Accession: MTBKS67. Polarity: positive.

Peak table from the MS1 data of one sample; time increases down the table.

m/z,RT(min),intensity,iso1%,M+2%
189.018,54.02,6.8e3,-,-
1101.722,54.02,6.3e3,-,-
1198.184,54.05,4.7e3,-,-
1201.770,54.12,7.0e3,-,-
1215.785,54.12,6.5e3,-,-
1383.809,54.15,1.9e4,81,-
798.522,54.15,1.5e4,-,-
1182.276,54.15,1.1e4,-,-
653.573,54.15,4.9e3,-,-
794.510,54.18,2.0e4,83,-
845.589,54.18,1.4e4,54,-
654.509,54.18,8.1e3,-,-
1009.712,54.18,7.5e3,-,-
861.521,54.18,6.3e3,-,-
1146.754,54.18,5.5e3,-,-
833.590,54.18,4.7e3,-,-
608.269,54.18,4.3e3,-,-
565.405,54.22,1.4e4,-,-
615.489,54.22,1.1e4,-,-
1133.742,54.22,9.6e3,-,-
876.621,54.22,9.5e3,-,-
474.256,54.22,6.3e3,-,-
777.543,54.22,5.7e3,-,-
1114.728,54.22,5.2e3,-,-
586.455,54.22,5.0e3,-,-
613.502,54.22,4.1e3,-,-
585.423,54.22,2.9e3,-,-
376.032,54.25,1.9e4,-,-
1182.777,54.25,9.2e3,-,-
602.428,54.25,6.3e3,-,-
595.472,54.25,5.7e3,-,-
862.023,54.29,5.7e3,-,-
747.504,54.29,4.3e3,-,-
775.536,54.32,4.0e4,50,-
407.245,54.32,2.6e4,67,-
862.605,54.32,2.5e4,65,-
820.594,54.32,1.3e4,42,-
859.605,54.32,1.3e4,56,-
585.451,54.32,1.1e4,-,-
892.616,54.32,1.1e4,64,-
